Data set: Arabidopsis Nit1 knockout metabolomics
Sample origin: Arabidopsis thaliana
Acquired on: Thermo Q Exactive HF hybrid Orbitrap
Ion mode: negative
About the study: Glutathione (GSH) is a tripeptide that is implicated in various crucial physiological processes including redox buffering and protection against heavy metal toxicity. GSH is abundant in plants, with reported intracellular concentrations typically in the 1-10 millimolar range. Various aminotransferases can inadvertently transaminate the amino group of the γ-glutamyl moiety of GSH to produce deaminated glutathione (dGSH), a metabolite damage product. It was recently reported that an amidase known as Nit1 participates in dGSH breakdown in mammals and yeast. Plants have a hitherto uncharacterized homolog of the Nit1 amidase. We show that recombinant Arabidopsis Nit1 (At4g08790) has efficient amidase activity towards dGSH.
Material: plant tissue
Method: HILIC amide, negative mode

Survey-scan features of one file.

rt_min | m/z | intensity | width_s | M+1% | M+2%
8.39 | 538.1777 | 6.1e5 | 3 | - | -
8.39 | 460.0922 | 4.5e5 | 3 | - | -
8.39 | 349.0908 | 3.8e5 | 3 | - | -
8.39 | 523.1885 | 3.5e5 | 5 | 26 | -
8.39 | 301.0202 | 3.5e5 | 7 | - | -
8.39 | 505.1416 | 3.4e5 | 4 | - | -
8.39 | 224.0232 | 3.3e5 | 3 | - | -
8.39 | 233.0301 | 3.1e5 | 6 | - | -
8.39 | 274.0571 | 2.9e5 | 6 | - | -
8.40 | 531.2047 | 2.7e6 | 3 | 23 | 6
8.40 | 242.1144 | 3.0e5 | 3 | - | -
8.41 | 135.0287 | 1.9e6 | 3 | - | -
8.41 | 503.2099 | 8.5e5 | 3 | 20 | -
8.42 | 171.0767 | 6.4e5 | 5 | 10 | -
8.42 | 105.0181 | 5.9e5 | 3 | - | -
8.42 | 219.0506 | 3.9e5 | 3 | - | -
8.42 | 274.0659 | 3.7e5 | 3 | - | -
8.43 | 164.0378 | 6.7e5 | 3 | - | -
8.44 | 252.0837 | 5.2e5 | 4 | - | -
8.44 | 335.0623 | 3.5e5 | 4 | - | -
8.45 | 190.0714 | 8.4e5 | 3 | - | -
8.45 | 146.0574 | 7.6e5 | 2 | - | -
8.45 | 300.0573 | 4.5e5 | 2 | - | -
8.45 | 281.0879 | 3.5e5 | 3 | - | -
8.45 | 247.0935 | 3.4e5 | 5 | - | -
8.46 | 203.1032 | 1.3e6 | 3 | 11 | -
8.46 | 89.0231 | 1.1e6 | 2 | - | -
8.46 | 587.1604 | 5.6e5 | 4 | - | -
8.46 | 487.1786 | 2.8e6 | 4 | 19 | -
8.46 | 459.1836 | 1.6e6 | 4 | - | -
8.46 | 133.0191 | 8.1e5 | 4 | - | -
8.46 | 133.0178 | 7.1e5 | 2 | - | -
8.46 | 88.9867 | 4.9e5 | 4 | - | -
8.47 | 163.0238 | 1.0e6 | 5 | - | -
8.47 | 132.9843 | 8.5e5 | 3 | - | -
8.47 | 158.0448 | 5.6e5 | 4 | - | -
8.47 | 404.1699 | 4.9e5 | 3 | - | -
8.47 | 165.0007 | 4.4e5 | 5 | - | -
8.47 | 213.0488 | 4.1e5 | 6 | - | -
8.48 | 242.0798 | 2.1e6 | 4 | - | -
